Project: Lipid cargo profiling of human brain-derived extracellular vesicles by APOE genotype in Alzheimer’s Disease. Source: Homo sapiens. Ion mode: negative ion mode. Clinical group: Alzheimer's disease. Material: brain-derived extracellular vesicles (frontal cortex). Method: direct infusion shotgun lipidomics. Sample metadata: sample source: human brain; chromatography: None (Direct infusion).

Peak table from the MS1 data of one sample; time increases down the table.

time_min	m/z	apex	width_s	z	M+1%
0.03	957.793	3.8e4	3	-	-
0.06	632.494	4.1e4	4	-	-
0.07	644.504	3.5e4	4	-	-
0.08	681.580	5.1e4	4	-	-
0.08	868.607	5.0e4	8	-	-
0.08	806.573	4.8e4	3	-	-
0.09	830.555	5.0e4	7	-	-
0.10	776.963	4.2e4	4	-	-
0.10	860.945	4.5e4	3	-	-
0.10	781.523	4.3e4	3	-	-
0.11	889.582	4.4e4	13	-	-
0.12	745.524	4.5e4	4	-	-
0.13	776.438	5.1e4	12	-	-
0.13	788.509	4.8e4	17	-	-
0.13	807.504	4.7e4	6	-	-
0.14	810.494	4.7e4	5	-	-
0.14	793.560	4.4e4	6	-	-
0.14	665.353	4.2e4	3	-	-
0.14	912.569	4.1e4	8	-	-
0.15	647.468	4.3e4	9	-	-
0.16	606.379	4.8e4	9	-	-
0.16	852.507	4.8e4	13	-	-
0.16	981.557	4.7e4	6	-	-
0.16	744.484	4.4e4	10	-	-
0.17	588.332	5.1e4	5	-	-
0.17	740.014	5.1e4	17	-	-
0.17	886.512	4.6e4	10	-	-
0.17	580.364	4.5e4	5	-	-
0.17	877.511	5.0e4	7	-	-
0.17	668.577	4.8e4	8	-	-
0.17	827.523	4.8e4	13	-	-
0.17	723.266	4.6e4	8	-	-
0.17	638.333	4.5e4	4	-	-
0.17	718.395	3.8e4	3	-	-
0.18	602.177	4.5e4	3	-	-
0.19	869.539	4.4e4	3	-	-
0.20	814.598	4.8e4	4	-	-
0.21	808.529	5.1e4	5	-	-
0.21	620.358	3.7e4	3	-	-
0.23	681.580	4.7e4	6	-	-
0.23	921.853	4.6e4	3	-	-
0.23	686.605	3.8e4	4	-	-
0.24	659.949	4.7e4	3	-	-
0.24	842.630	4.3e4	10	-	-
0.25	919.678	4.6e4	4	-	-
0.25	783.539	3.9e4	9	-	-
0.27	843.522	4.2e4	4	-	-
0.29	589.499	4.0e4	3	-	-
0.30	813.586	4.8e4	5	-	-
0.30	930.502	4.5e4	5	-	-
0.30	742.942	4.4e4	6	-	-
0.30	869.539	3.8e4	3	-	-
0.30	829.582	3.7e4	4	-	-
0.30	807.504	4.9e4	9	-	-
0.30	842.553	4.6e4	10	-	-
0.31	575.483	4.8e4	3	-	-
0.31	861.664	4.5e4	9	-	-
0.31	723.266	4.4e4	6	-	-
0.31	603.275	4.2e4	4	-	-
0.32	745.524	4.8e4	8	-	-
0.32	955.541	4.2e4	6	-	-
0.32	584.301	4.1e4	4	-	-
0.32	943.806	3.7e4	7	-	-
0.32	912.490	3.4e4	9	-	-
0.33	729.385	4.3e4	4	-	-
0.35	664.385	4.7e4	17	-	-
0.35	863.615	4.3e4	7	-	-
0.36	560.301	4.7e4	17	-	-
0.36	898.547	4.1e4	5	-	-
0.36	841.506	3.6e4	5	-	-
0.37	682.509	4.8e4	6	-	-
0.37	763.528	4.2e4	4	-	-
0.37	606.343	3.7e4	4	-	-
0.38	830.594	4.2e4	14	-	-
0.38	665.354	4.1e4	19	-	-
0.38	821.633	3.7e4	4	-	-
0.39	709.443	5.1e4	5	-	-
0.39	779.545	4.6e4	17	-	-
0.39	722.515	4.5e4	4	-	-
0.39	716.416	3.5e4	5	-	-
0.40	814.599	3.8e4	5	-	-
0.40	704.380	3.8e4	3	-	-
0.41	961.484	4.7e4	7	-	-
0.41	699.982	4.6e4	4	-	-
0.41	927.510	4.3e4	15	-	-
0.41	578.348	4.2e4	4	-	-
0.41	662.370	4.2e4	4	-	-
0.43	872.568	5.0e4	4	-	-
0.43	739.536	4.3e4	6	-	-
0.43	638.298	4.2e4	5	-	-
0.43	909.641	4.0e4	5	-	-
0.43	575.483	3.9e4	6	-	-
0.43	580.364	3.5e4	9	-	-
0.44	677.493	5.0e4	23	-	-
0.44	889.583	4.7e4	6	-	-
0.44	783.539	4.3e4	6	-	-
0.44	894.549	3.8e4	5	-	-
0.44	632.358	3.1e4	3	-	-
0.44	918.545	4.5e4	10	-	-
0.44	842.629	4.4e4	9	-	-
0.44	830.557	4.3e4	31	-	-
0.44	652.385	4.0e4	3	-	-
0.46	729.385	3.8e4	6	-	-
0.47	575.446	4.4e4	7	-	-
0.47	608.358	4.3e4	7	-	-
0.47	793.505	3.9e4	5	-	-
0.47	875.679	3.7e4	8	-	-
0.48	981.558	3.7e4	3	-	-
0.49	899.532	4.1e4	4	-	-
0.50	660.543	4.7e4	5	-	-
0.50	827.524	4.6e4	5	-	-
0.50	597.431	3.7e4	5	-	-
0.51	842.522	4.9e4	7	-	-
0.51	807.504	4.6e4	9	-	-
0.51	883.519	3.8e4	10	-	-
0.51	591.404	4.5e4	10	-	-
0.51	732.411	4.5e4	10	-	-
0.51	845.613	4.3e4	8	-	-
0.51	909.641	3.7e4	4	-	-
0.52	659.949	5.1e4	14	-	-
0.52	727.531	4.8e4	5	-	-
0.52	950.536	4.6e4	10	-	-
0.52	874.512	4.6e4	12	-	-
0.52	912.527	4.5e4	5	-	-
0.52	681.526	4.5e4	7	-	-
0.52	752.502	4.0e4	4	-	-
0.52	704.380	3.9e4	5	-	-
0.52	662.369	3.9e4	6	-	-
0.52	960.938	3.7e4	10	-	-
0.52	678.437	3.7e4	6	-	-
0.53	565.335	4.8e4	12	-	-
0.53	872.568	4.5e4	10	-	-
0.53	691.530	4.2e4	11	-	-
0.53	634.374	4.1e4	7	-	-
0.53	926.936	3.7e4	10	-	-
0.54	643.556	4.5e4	3	-	-
0.55	638.369	5.1e4	24	-	-
0.55	801.514	4.8e4	7	-	-
0.55	880.612	4.5e4	6	-	-
0.56	752.562	3.8e4	6	-	-
0.56	763.528	3.2e4	4	-	-
0.57	700.989	3.2e4	4	-	-
0.58	578.348	4.5e4	5	-	-
0.58	723.266	3.8e4	5	-	-
0.58	729.385	4.2e4	3	-	-
0.58	559.288	3.9e4	9	-	-
0.59	943.806	5.1e4	16	-	-
0.59	676.385	5.0e4	12	-	-
0.59	957.792	5.0e4	7	-	-
0.59	788.509	4.6e4	15	-	-
0.59	622.338	4.5e4	18	-	-
0.59	556.342	3.8e4	6	-	-
0.60	652.481	4.3e4	6	-	-
0.60	692.945	4.1e4	15	-	-
0.60	776.963	3.4e4	4	-	-
0.61	594.381	4.2e4	3	-	-
0.61	671.467	4.1e4	4	-	-
0.61	636.390	3.9e4	9	-	-
0.61	797.519	3.5e4	3	-	-
0.62	722.516	5.1e4	4	-	-
0.62	709.946	4.1e4	4	-	-
0.62	742.943	4.0e4	3	-	-
0.63	652.385	4.8e4	25	-	-
0.64	591.404	4.1e4	3	-	-
0.65	575.483	5.1e4	10	-	-
0.65	867.524	5.1e4	16	-	-
0.65	642.948	4.8e4	13	-	-
0.65	914.543	4.7e4	6	-	-
0.65	919.677	4.3e4	6	-	-
0.65	947.469	4.1e4	7	-	-
0.65	682.509	3.9e4	5	-	-
0.65	729.565	3.7e4	10	-	-
0.65	652.349	3.7e4	3	-	-
0.65	666.401	3.4e4	4	-	-
0.65	854.557	3.4e4	7	-	-
0.66	662.369	4.7e4	27	-	-
0.66	578.348	4.3e4	3	-	-
0.67	608.358	4.5e4	9	-	-
0.67	877.512	4.0e4	4	-	-
0.67	816.505	3.9e4	10	-	-
0.68	858.626	4.9e4	6	-	-
0.68	588.333	4.6e4	8	-	-
0.68	732.411	4.3e4	5	-	-
0.68	883.519	4.1e4	6	-	-
0.69	665.354	3.6e4	4	-	-
0.70	828.506	5.0e4	4	-	-
0.70	722.515	4.3e4	8	-	-
0.71	957.792	3.4e4	2	-	-
0.71	880.612	3.0e4	3	-	-
0.72	602.177	4.5e4	7	-	-
0.72	742.500	4.2e4	4	-	-
0.73	875.661	4.8e4	3	-	-
0.73	742.335	4.1e4	13	-	-
0.73	960.939	4.0e4	13	-	-
0.73	580.364	3.9e4	9	-	-
0.76	806.573	4.9e4	21	-	-
0.76	611.098	4.0e4	9	-	-
0.76	818.551	4.0e4	4	-	-
0.76	564.296	3.7e4	6	-	-
0.77	950.535	5.0e4	3	1	79
0.77	678.437	4.7e4	7	-	-
0.77	918.544	4.5e4	10	-	-
0.77	620.420	4.2e4	4	-	-
0.77	575.483	3.9e4	4	-	-
0.77	665.354	3.5e4	4	-	-
0.77	729.385	3.3e4	4	-	-
0.78	828.542	5.1e4	18	-	-
0.78	763.512	5.0e4	6	-	-
0.78	692.945	5.0e4	5	-	-
0.78	842.521	4.9e4	7	-	-
0.78	872.568	4.9e4	3	-	-
0.78	576.956	4.7e4	5	-	-
0.78	692.416	4.6e4	10	-	-
0.78	788.509	4.5e4	7	-	-
0.78	732.411	4.2e4	4	-	-
0.78	670.302	4.1e4	17	-	-
0.78	886.512	3.8e4	6	-	-
0.78	727.475	3.4e4	4	-	-
0.78	810.495	4.0e4	4	-	-
0.78	903.610	3.8e4	4	-	-
0.79	797.519	4.3e4	10	-	-
0.79	606.343	3.8e4	5	-	-
0.81	896.495	5.1e4	7	-	-
0.81	919.676	4.9e4	8	-	-
0.81	889.583	4.9e4	8	-	-
0.81	602.178	3.8e4	7	-	-
0.82	723.266	3.2e4	4	-	-
0.83	659.949	4.8e4	3	-	-
0.83	842.936	4.0e4	5	-	-
0.83	776.964	3.9e4	4	-	-
0.84	816.506	4.4e4	7	-	-
0.84	763.528	3.9e4	4	-	-
0.85	565.335	4.2e4	9	-	-
0.85	691.530	4.5e4	14	-	-
0.86	780.535	5.1e4	4	-	-
0.86	764.560	5.1e4	4	-	-
0.86	762.508	5.0e4	19	-	-
0.86	634.374	4.9e4	5	-	-
0.86	901.630	4.7e4	14	-	-
0.86	947.469	4.7e4	3	-	-
0.86	681.580	4.4e4	6	-	-
0.87	576.956	4.8e4	7	-	-
0.87	827.523	4.8e4	16	-	-
0.87	981.558	4.8e4	4	-	-
0.87	722.515	4.5e4	8	-	-
0.87	682.510	4.3e4	4	-	-
0.87	624.354	4.3e4	3	-	-
0.87	690.364	4.1e4	5	-	-
0.87	574.146	3.5e4	6	-	-
0.89	608.358	5.1e4	11	-	-
0.89	599.322	5.1e4	61	-	-
0.89	694.360	5.0e4	6	-	-
0.89	815.529	4.0e4	6	-	-
0.90	606.379	4.6e4	13	-	-
0.90	745.524	4.1e4	4	-	-
0.92	807.504	4.8e4	15	-	-
0.92	636.390	5.0e4	6	-	-
0.92	869.540	4.4e4	5	-	-
0.92	588.332	4.3e4	16	-	-
0.93	830.557	4.6e4	10	-	-
0.94	848.656	4.9e4	11	-	-
0.94	874.511	4.6e4	5	-	-
0.94	622.338	4.4e4	12	-	-
0.94	647.467	4.2e4	7	-	-
0.94	860.945	3.8e4	3	-	-
0.95	761.555	4.7e4	4	-	-
0.95	950.535	4.3e4	3	-	-
0.95	591.405	3.9e4	4	-	-
0.98	899.533	4.0e4	5	-	-
0.99	677.493	3.9e4	6	-	-
1.00	634.374	4.8e4	6	-	-
1.00	729.385	4.7e4	13	-	-
1.00	814.599	4.7e4	9	-	-
1.00	951.548	4.6e4	7	-	-
1.00	668.577	4.5e4	6	-	-
1.00	764.561	4.3e4	6	-	-
1.01	836.399	4.9e4	17	-	-
1.01	926.936	4.9e4	25	-	-
1.01	694.360	4.7e4	19	-	-
1.02	842.521	4.2e4	4	-	-
1.02	682.509	4.0e4	4	-	-
1.02	604.518	3.9e4	7	-	-
1.03	564.296	4.1e4	8	-	-
1.04	691.531	4.0e4	5	-	-
1.04	880.612	3.8e4	7	-	-
1.05	765.529	4.5e4	8	-	-
1.05	909.644	4.2e4	7	-	-
1.05	722.514	4.8e4	11	-	-
1.05	888.528	3.8e4	7	-	-
1.06	636.390	5.1e4	8	-	-
1.06	732.411	4.4e4	5	-	-
1.06	861.664	4.2e4	4	-	-
1.06	858.626	4.0e4	14	-	-
1.06	894.549	4.0e4	4	-	-
1.07	729.529	5.1e4	6	-	-
1.07	643.557	4.6e4	8	-	-
1.07	918.544	4.3e4	3	-	-
1.08	756.557	4.7e4	5	-	-
1.08	682.510	4.4e4	5	-	-
1.08	618.343	4.3e4	5	-	-
1.08	606.343	3.9e4	4	-	-
1.09	781.523	4.8e4	16	-	-
1.09	830.594	4.5e4	12	-	-
1.10	678.436	4.7e4	10	-	-
1.12	843.522	4.8e4	9	-	-
1.12	842.553	4.7e4	3	-	-
1.12	957.792	4.7e4	6	-	-
1.12	635.340	4.5e4	9	-	-
1.12	815.530	4.5e4	6	-	-
1.12	676.385	4.5e4	14	-	-
1.12	594.380	4.5e4	9	-	-
1.12	578.347	3.9e4	13	-	-
1.12	877.511	3.7e4	5	-	-
1.12	860.596	4.3e4	5	-	-
1.12	854.556	3.8e4	6	-	-
1.14	602.177	4.3e4	5	-	-
1.15	765.529	4.2e4	23	-	-
1.16	692.945	4.2e4	9	-	-
1.17	736.990	4.4e4	9	-	-
1.18	918.837	2.9e4	6	-	-
1.19	797.568	4.8e4	20	-	-
1.19	581.276	4.8e4	51	-	-
1.19	648.354	4.5e4	3	-	-
1.19	898.546	4.2e4	8	-	-
1.20	858.552	3.8e4	5	-	-
1.21	606.379	4.6e4	12	-	-
1.21	681.580	4.0e4	8	-	-
1.22	624.353	4.8e4	4	-	-
1.22	678.364	4.5e4	18	-	-
1.22	981.558	4.3e4	11	-	-
1.22	810.495	3.7e4	12	-	-
1.23	896.496	5.0e4	6	-	-
1.23	763.513	4.8e4	13	-	-
1.23	861.664	4.7e4	29	-	-
1.23	636.390	4.5e4	3	-	-
1.23	949.569	4.1e4	4	-	-
1.23	858.627	4.1e4	9	-	-
1.23	947.469	4.1e4	6	-	-
1.23	634.374	3.7e4	3	-	-
1.23	869.539	3.7e4	7	-	-
1.24	657.581	4.6e4	4	-	-
1.24	827.524	4.4e4	8	-	-
1.24	899.532	4.4e4	5	-	-
1.24	654.561	4.2e4	4	-	-
1.24	700.487	4.1e4	6	-	-
1.24	809.534	3.4e4	4	-	-
1.26	746.513	4.9e4	6	-	-
1.26	604.518	3.5e4	4	-	-
1.28	947.516	4.2e4	7	-	-
1.28	851.642	3.9e4	8	-	-
1.29	642.948	4.9e4	18	-	-
1.29	742.335	4.6e4	19	-	-
1.29	648.354	4.6e4	8	-	-
1.29	903.609	4.5e4	4	-	-
1.29	845.615	3.8e4	5	-	-
1.29	668.577	3.5e4	5	-	-
1.30	821.633	4.3e4	9	-	-
1.30	659.949	4.2e4	4	-	-
1.30	807.367	4.1e4	10	-	-
1.30	729.565	4.0e4	3	-	-
1.30	631.546	4.0e4	14	-	-
1.30	854.557	3.8e4	12	-	-
1.30	603.478	3.8e4	14	-	-
1.31	739.536	5.0e4	11	-	-
1.31	875.614	4.3e4	11	-	-
1.31	872.568	4.2e4	15	-	-
1.31	776.438	4.1e4	4	-	-
1.31	842.554	4.0e4	9	-	-
1.31	815.530	4.0e4	7	-	-
1.32	722.515	4.8e4	9	-	-
1.32	694.360	4.2e4	3	-	-
1.32	608.358	4.2e4	4	-	-
1.32	756.557	4.0e4	5	-	-
1.32	838.525	3.8e4	18	-	-
1.32	636.390	3.1e4	4	-	-
1.33	682.396	4.6e4	25	-	-
1.33	831.524	3.7e4	5	-	-
1.33	850.649	3.2e4	4	-	-
1.35	611.097	3.1e4	4	-	-
1.36	797.519	4.2e4	5	-	-
1.36	898.547	3.7e4	4	-	-
1.36	622.338	3.5e4	8	-	-
1.37	909.643	3.4e4	13	-	-
1.38	659.949	4.8e4	13	-	-
1.38	637.356	4.8e4	23	-	-
1.38	594.380	4.5e4	15	-	-
1.38	892.932	4.0e4	13	-	-
1.38	792.939	4.0e4	9	-	-
1.38	704.380	3.8e4	8	-	-
1.38	685.612	3.5e4	5	-	-
1.39	559.955	5.1e4	6	-	-
1.39	678.437	4.6e4	5	-	-
1.39	867.524	4.4e4	10	-	-
1.39	634.374	4.3e4	8	-	-
1.39	799.535	4.2e4	8	-	-
1.39	918.837	4.1e4	15	-	-
1.39	783.539	3.9e4	11	-	-
1.39	591.405	3.4e4	7	-	-
1.39	843.522	3.2e4	6	-	-
1.40	588.332	4.2e4	6	-	-
